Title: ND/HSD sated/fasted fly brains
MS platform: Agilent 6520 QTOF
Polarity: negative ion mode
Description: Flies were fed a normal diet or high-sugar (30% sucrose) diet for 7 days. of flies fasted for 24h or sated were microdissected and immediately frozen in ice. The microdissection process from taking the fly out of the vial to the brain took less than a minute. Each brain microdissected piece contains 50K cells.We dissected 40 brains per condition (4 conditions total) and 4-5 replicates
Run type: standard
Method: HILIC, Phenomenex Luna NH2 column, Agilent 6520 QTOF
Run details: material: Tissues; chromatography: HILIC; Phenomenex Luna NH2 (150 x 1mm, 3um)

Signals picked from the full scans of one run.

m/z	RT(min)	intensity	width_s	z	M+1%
509.015	19.20	8.0e2	11	-	-
632.976	19.20	7.8e2	11	-	-
628.966	19.20	7.5e2	5	-	-
801.058	19.20	7.3e2	11	-	-
646.996	19.20	6.1e2	11	-	-
500.949	19.22	1.5e3	10	-	-
190.974	19.22	1.3e3	15	-	-
156.942	19.22	1.2e3	14	-	-
129.021	19.22	1.1e3	10	-	-
602.986	19.22	1.0e3	8	-	-
372.966	19.22	9.0e2	6	-	-
421.968	19.22	8.0e2	13	-	-
831.065	19.22	7.9e2	11	-	-
509.007	19.22	7.8e2	8	-	-
604.920	19.22	7.6e2	12	-	-
281.003	19.22	7.3e2	15	-	-
262.996	19.22	6.8e2	13	-	-
492.956	19.24	1.8e3	17	-	-
609.021	19.24	1.7e3	9	1	27
601.048	19.24	1.7e3	9	-	-
268.974	19.24	1.7e3	12	-	-
555.081	19.24	1.6e3	11	-	-
467.044	19.24	1.6e3	8	-	-
522.972	19.24	1.4e3	5	-	-
241.006	19.24	1.3e3	6	-	-
374.001	19.24	1.1e3	13	-	-
451.977	19.24	1.1e3	13	-	-
453.984	19.24	1.0e3	10	-	-
297.021	19.24	9.9e2	8	-	-
639.026	19.24	8.1e2	11	-	-
276.981	19.24	6.7e2	7	-	-
440.972	19.25	1.6e3	14	-	-
617.021	19.25	1.5e3	9	1	25
524.954	19.25	7.9e2	8	-	-
664.116	19.27	1.4e3	14	1	40
378.969	19.27	1.0e3	9	-	-
596.930	19.27	8.2e2	7	-	-
626.940	19.27	6.4e2	8	-	-
309.994	19.29	1.7e3	6	-	-
1030.013	19.29	1.1e3	25	-	-
357.995	19.29	9.9e2	6	-	-
570.933	19.29	9.6e2	10	-	-
358.986	19.29	8.8e2	11	-	-
714.123	19.29	7.5e2	15	-	-
494.944	19.29	7.2e2	6	-	-
171.135	19.29	7.0e2	11	-	-
983.988	19.29	6.6e2	14	-	-
387.988	19.30	1.5e3	6	-	-
406.976	19.30	1.2e3	15	-	-
434.967	19.30	8.8e2	12	-	-
348.997	19.30	7.3e2	7	-	-
98.955	19.30	7.2e2	20	-	-
682.126	19.30	6.8e2	18	-	-
447.980	19.30	6.2e2	14	-	-
103.005	19.32	1.4e3	18	-	-
466.944	19.32	1.2e3	22	-	-
696.127	19.34	1.6e3	4	-	-
736.079	19.34	7.6e2	15	-	-
428.879	19.34	6.3e2	16	-	-
210.913	19.34	6.1e2	8	-	-
408.979	19.35	1.3e3	10	-	-
720.103	19.35	1.3e3	16	-	-
233.924	19.35	1.0e3	16	-	-
348.559	19.35	8.1e2	14	-	-
178.982	19.35	6.2e2	10	-	-
337.900	19.37	1.4e3	17	-	-
440.872	19.37	1.2e3	14	1	35
234.923	19.37	1.1e3	11	-	-
176.933	19.37	9.0e2	13	-	-
412.826	19.37	7.7e2	12	-	-
156.938	19.39	1.7e3	5	-	-
334.865	19.39	1.7e3	10	-	-
118.944	19.39	1.5e3	10	-	-
293.890	19.39	1.1e3	6	-	-
356.889	19.39	9.1e2	6	-	-
518.848	19.39	8.7e2	15	1	50
678.102	19.39	7.3e2	7	-	-
456.833	19.39	6.4e2	13	-	-
254.914	19.40	1.8e3	14	-	-
253.915	19.40	1.5e3	10	-	-
134.918	19.40	9.6e2	8	-	-
452.877	19.40	9.2e2	10	-	-
395.869	19.40	6.7e2	14	-	-
414.876	19.40	6.7e2	12	-	-
430.838	19.40	6.5e2	8	-	-
504.860	19.40	6.1e2	7	-	-
370.870	19.42	1.4e3	9	-	-
397.864	19.42	1.0e3	13	-	-
176.044	19.42	6.5e2	24	-	-
423.023	19.42	6.5e2	7	-	-
426.882	19.44	1.9e3	13	1	27
408.872	19.44	1.5e3	10	-	-
335.904	19.44	1.4e3	7	-	-
293.895	19.44	1.3e3	8	-	-
257.924	19.44	9.2e2	21	-	-
350.903	19.44	9.0e2	12	-	-
578.819	19.44	6.4e2	6	-	-
474.844	19.45	1.4e3	13	-	-
294.892	19.45	1.1e3	14	-	-
338.903	19.45	8.2e2	4	-	-
365.931	19.47	1.6e3	5	-	-
696.115	19.47	1.3e3	8	-	-
234.920	19.47	1.2e3	6	-	-
210.917	19.47	1.2e3	9	-	-
197.960	19.47	8.3e2	7	-	-
161.010	19.50	1.6e3	6	-	-
73.031	19.50	1.3e3	9	-	-
267.035	19.50	1.0e3	6	-	-
329.030	19.50	9.5e2	13	-	-
268.931	19.50	6.0e2	4	-	-
448.988	19.52	1.1e3	11	-	-
194.937	19.52	1.1e3	10	-	-
293.887	19.52	7.2e2	5	-	-
235.991	19.52	6.3e2	10	-	-
828.111	19.54	1.8e3	11	1	38
844.086	19.54	1.7e3	13	1	44
313.970	19.54	7.3e2	18	-	-
806.635	19.55	1.0e3	9	-	-
814.121	19.55	9.1e2	10	2	73
791.147	19.55	8.8e2	10	-	-
482.549	19.55	7.4e2	9	-	-
888.121	19.59	1.6e3	12	1	37
437.087	19.59	1.1e3	10	-	-
533.072	19.59	7.8e2	8	-	-
478.550	19.59	7.6e2	11	-	-
367.010	19.59	6.7e2	7	-	-
636.091	19.60	1.5e3	12	-	-
1191.153	19.60	1.0e3	11	1	59
408.009	19.60	9.1e2	13	-	-
802.160	19.62	1.5e3	8	-	-
369.039	19.62	1.5e3	10	-	-
439.053	19.62	1.1e3	5	-	-
1146.232	19.62	1.0e3	8	-	-
606.081	19.64	1.8e3	12	1	28
638.144	19.64	1.3e3	10	-	-
636.097	19.64	1.2e3	13	-	-
1175.174	19.64	1.2e3	9	1	58
730.117	19.64	7.5e2	9	-	-
576.075	19.65	1.4e3	11	-	-
707.133	19.65	7.7e2	7	-	-
449.021	19.65	6.8e2	4	-	-
518.067	19.67	1.7e3	11	-	-
439.050	19.67	1.2e3	8	-	-
383.054	19.67	7.6e2	12	-	-
800.141	19.67	7.5e2	7	1	63
192.987	19.67	6.8e2	8	-	-
565.957	19.67	6.5e2	11	-	-
605.984	19.67	6.4e2	10	-	-
561.977	19.69	1.2e3	9	-	-
150.978	19.69	9.0e2	10	-	-
383.059	19.69	7.6e2	9	-	-
807.990	19.69	7.0e2	43	-	-
505.982	19.69	7.0e2	11	-	-
639.950	19.69	6.3e2	9	-	-
157.123	19.70	1.3e3	22	-	-
192.991	19.70	8.5e2	11	-	-
138.936	19.70	7.3e2	9	-	-
404.011	19.70	6.9e2	12	-	-
390.021	19.70	6.2e2	7	-	-
454.100	19.72	7.4e2	5	-	-
171.139	19.72	6.8e2	43	-	-
481.987	19.74	8.1e2	8	-	-
904.107	19.74	6.3e2	9	-	-
294.888	19.74	6.3e2	9	-	-
176.047	19.74	6.1e2	13	-	-
550.035	19.77	7.1e2	9	-	-
534.067	19.79	1.2e3	8	-	-
120.039	19.79	8.2e2	25	-	-
272.877	19.80	1.1e3	11	-	-
176.936	19.82	8.7e2	27	-	-
196.930	19.82	8.2e2	7	-	-
284.977	19.84	1.1e3	11	-	-
360.964	19.84	6.2e2	15	-	-
122.134	19.85	7.6e2	19	-	-
256.895	19.89	8.1e2	11	-	-
272.874	19.89	8.0e2	17	-	-
143.011	19.90	1.7e3	14	-	-
166.140	19.92	6.4e2	19	-	-
114.928	19.94	7.3e2	24	-	-
176.980	20.00	7.6e2	12	-	-
270.881	20.04	8.5e2	27	-	-
173.077	20.04	6.3e2	27	-	-
150.938	20.05	9.3e2	6	-	-
350.853	20.05	6.7e2	24	-	-
329.028	20.07	9.4e2	24	-	-
312.893	20.09	1.5e3	25	-	-
157.125	20.12	9.5e2	10	-	-
330.904	20.12	7.5e2	11	-	-
390.864	20.12	7.0e2	27	-	-
473.843	20.15	6.5e2	9	-	-
475.844	20.17	1.0e3	8	-	-
462.947	20.20	6.5e2	15	-	-
364.979	20.22	6.2e2	50	-	-
248.973	20.24	1.4e3	49	-	-
255.233	20.24	1.4e3	52	-	-
416.961	20.24	9.6e2	29	-	-
171.003	20.24	9.1e2	11	-	-
134.973	20.24	9.0e2	15	-	-
137.936	20.25	9.9e2	14	-	-
372.860	20.25	7.9e2	9	-	-
494.937	20.25	7.4e2	27	-	-
432.831	20.25	7.2e2	10	-	-
259.921	20.27	1.1e3	28	-	-
198.951	20.27	9.6e2	17	-	-
286.913	20.27	9.0e2	12	-	-
143.107	20.27	8.2e2	28	-	-
186.995	20.29	1.7e3	12	-	-
996.012	20.29	1.5e3	27	1	21
430.835	20.29	1.1e3	19	-	-
358.880	20.29	7.3e2	24	-	-
807.992	20.29	6.3e2	16	-	-
983.994	20.30	6.5e2	14	-	-
881.022	20.30	6.3e2	14	-	-
794.006	20.30	6.3e2	33	-	-
214.914	20.32	1.0e3	13	-	-
354.854	20.32	7.3e2	33	-	-
134.970	20.32	7.2e2	9	-	-
176.979	20.32	7.1e2	14	-	-
611.146	20.32	6.9e2	11	-	-
181.014	20.34	1.0e3	9	-	-
133.013	20.35	7.6e2	25	-	-
270.884	20.37	1.8e3	23	-	-
150.935	20.37	1.6e3	11	-	-
414.872	20.37	1.4e3	30	-	-
208.933	20.37	8.1e2	12	-	-
506.814	20.39	1.0e3	12	-	-
594.773	20.39	8.0e2	18	-	-
171.138	20.39	7.8e2	27	-	-
380.903	20.39	6.9e2	32	-	-
312.894	20.40	1.7e3	10	-	-
248.976	20.40	1.4e3	29	-	-
398.862	20.40	1.3e3	29	-	-
286.912	20.40	1.2e3	17	-	-
208.936	20.40	8.7e2	16	-	-
412.824	20.42	1.5e3	24	-	-
157.123	20.42	1.5e3	52	-	-
137.938	20.42	8.4e2	5	-	-
353.860	20.42	6.2e2	11	-	-
306.074	20.42	6.1e2	26	-	-
254.907	20.44	1.1e3	11	-	-
134.974	20.44	8.5e2	4	-	-
439.874	20.44	6.7e2	18	-	-
552.816	20.47	6.6e2	18	-	-
252.923	20.49	1.3e3	51	-	-
171.007	20.49	9.1e2	18	-	-
457.830	20.49	6.7e2	31	-	-
114.927	20.50	9.1e2	34	-	-
502.007	20.50	8.9e2	33	-	-
500.842	20.50	7.0e2	14	-	-
326.962	20.52	8.0e2	21	-	-
462.947	20.52	6.9e2	14	-	-
141.017	20.54	1.2e3	11	-	-
1030.012	20.54	1.1e3	63	-	-
292.086	20.54	1.1e3	13	-	-
807.992	20.54	8.2e2	13	-	-
401.009	20.55	1.7e3	16	-	-
406.014	20.55	1.5e3	16	-	-
465.027	20.55	8.2e2	15	-	-
521.987	20.55	7.3e2	19	-	-
364.982	20.55	6.5e2	20	-	-
402.004	20.59	1.5e3	13	-	-
699.954	20.59	1.2e3	16	1	54
543.004	20.59	1.1e3	12	-	-
769.072	20.59	1.1e3	12	-	-
481.991	20.59	8.2e2	10	-	-
604.964	20.59	7.6e2	7	-	-
825.064	20.59	6.8e2	7	-	-
467.024	20.59	6.0e2	16	-	-
655.946	20.60	1.5e3	11	-	-
613.994	20.60	1.2e3	14	-	-
545.001	20.60	1.1e3	13	-	-
196.911	20.60	8.6e2	14	-	-
605.977	20.60	8.2e2	9	-	-
681.943	20.60	7.7e2	16	-	-
525.988	20.60	7.1e2	16	-	-
521.003	20.60	7.1e2	14	-	-
707.946	20.60	6.6e2	6	-	-
620.979	20.60	6.1e2	12	-	-
282.084	20.62	1.1e3	14	-	-
1088.166	20.62	7.8e2	8	-	-
539.981	20.62	7.5e2	13	-	-
208.069	20.62	6.7e2	21	-	-
733.095	20.62	6.3e2	8	-	-
577.968	20.64	1.7e3	19	1	34
461.997	20.64	1.3e3	15	-	-
319.045	20.64	1.2e3	14	-	-
543.011	20.64	1.1e3	7	-	-
477.984	20.64	7.5e2	17	-	-
602.970	20.64	6.9e2	17	-	-
306.989	20.64	6.5e2	15	-	-
133.014	20.65	1.4e3	15	-	-
211.000	20.65	1.3e3	16	-	-
437.970	20.65	6.6e2	8	-	-
499.981	20.65	6.4e2	9	-	-
274.884	20.67	1.6e3	9	-	-
252.923	20.67	1.1e3	40	-	-
692.966	20.67	6.3e2	5	-	-
592.070	20.67	6.1e2	14	-	-
390.868	20.69	6.9e2	8	-	-
751.936	20.70	1.1e3	20	-	-
691.973	20.72	1.6e3	29	-	-
597.982	20.72	1.5e3	20	-	-
259.919	20.72	1.2e3	9	-	-
613.990	20.72	1.0e3	8	-	-
176.979	20.72	7.7e2	7	-	-
212.911	20.72	7.5e2	8	-	-
318.890	20.74	6.7e2	10	-	-
414.974	20.74	6.3e2	23	-	-
283.266	20.75	6.5e2	14	-	-
289.033	20.77	1.5e3	38	-	-
371.871	20.77	7.7e2	19	-	-
259.022	20.79	1.7e3	61	-	-
174.058	20.79	9.0e2	10	-	-
186.989	20.79	9.0e2	9	-	-
462.944	20.79	8.6e2	32	-	-
490.798	20.80	8.3e2	9	-	-
330.901	20.80	8.1e2	17	-	-
390.864	20.80	7.5e2	34	-	-
435.082	20.84	8.0e2	8	-	-
379.907	20.85	6.8e2	52	-	-
432.828	20.85	6.1e2	23	-	-
94.981	20.87	7.6e2	37	-	-
254.953	20.87	7.3e2	7	-	-
314.889	20.87	6.7e2	6	-	-
473.842	20.89	1.6e3	14	-	-
196.907	20.89	1.1e3	5	-	-
358.880	20.89	1.0e3	25	-	-
198.954	20.89	9.3e2	38	-	-
442.869	20.89	7.1e2	32	-	-
494.941	20.89	6.9e2	26	-	-
195.937	20.89	6.4e2	14	-	-
96.970	20.89	6.1e2	51	-	-
416.267	20.90	6.7e2	23	-	-
380.906	20.92	1.1e3	17	-	-
984.001	20.92	9.7e2	18	-	-
181.013	20.92	9.1e2	11	-	-
416.959	20.92	7.5e2	11	1	44
120.039	20.92	7.3e2	52	-	-
137.024	20.94	9.7e2	14	-	-
439.876	20.94	9.0e2	60	-	-
212.916	20.95	7.5e2	14	-	-
500.843	20.97	9.0e2	12	-	-
380.902	20.97	9.0e2	21	-	-
254.958	20.99	8.8e2	27	-	-
259.919	21.00	1.7e3	15	-	-
134.973	21.00	1.3e3	27	-	-
152.932	21.00	1.0e3	27	-	-
196.933	21.00	9.7e2	7	-	-
413.876	21.00	8.7e2	22	-	-
347.048	21.00	7.0e2	11	-	-
214.914	21.02	1.5e3	39	-	-
594.776	21.02	1.2e3	32	-	-
260.920	21.02	1.0e3	45	-	-
354.850	21.02	9.9e2	10	-	-
441.871	21.02	6.7e2	33	-	-
257.924	21.04	1.7e3	36	-	-
578.815	21.04	1.7e3	26	-	-
311.902	21.04	1.2e3	24	-	-
350.861	21.04	1.1e3	33	-	-
208.068	21.04	8.3e2	22	-	-
276.931	21.04	6.6e2	19	-	-
329.029	21.07	1.1e3	40	-	-
416.870	21.07	8.6e2	41	-	-
596.805	21.07	6.3e2	16	-	-
98.953	21.09	1.3e3	32	-	-
138.938	21.09	1.2e3	50	-	-
490.803	21.09	1.1e3	34	-	-
171.005	21.09	9.0e2	37	-	-
287.911	21.09	7.3e2	10	-	-
318.887	21.10	1.1e3	47	-	-
143.107	21.10	7.8e2	44	-	-
176.976	21.10	6.6e2	8	-	-
150.937	21.12	1.5e3	32	-	-
430.834	21.12	1.5e3	44	-	-
137.936	21.12	1.3e3	47	-	-
254.907	21.12	1.2e3	18	-	-
259.920	21.12	1.2e3	27	-	-
255.233	21.12	1.2e3	187	-	-
364.889	21.12	1.1e3	17	-	-
380.905	21.12	9.2e2	15	-	-
371.865	21.12	8.9e2	15	-	-
656.791	21.12	8.9e2	48	-	-
330.906	21.12	8.0e2	8	-	-
325.009	21.14	1.6e3	8	-	-
198.954	21.14	8.8e2	67	-	-
212.913	21.14	8.7e2	14	-	-
455.835	21.14	8.3e2	34	-	-
306.076	21.14	7.4e2	30	-	-
535.808	21.15	1.8e3	32	-	-
288.910	21.15	1.7e3	29	-	-
612.785	21.15	8.1e2	24	-	-
550.768	21.15	7.3e2	26	-	-
253.020	21.15	6.2e2	17	-	-
216.916	21.15	6.1e2	19	-	-
272.884	21.17	1.7e3	19	-	-
255.230	21.17	1.1e3	15	-	-
552.817	21.19	1.4e3	36	-	-
533.813	21.19	1.0e3	32	-	-
638.781	21.19	8.5e2	47	1	60
384.968	21.20	1.5e3	55	-	-
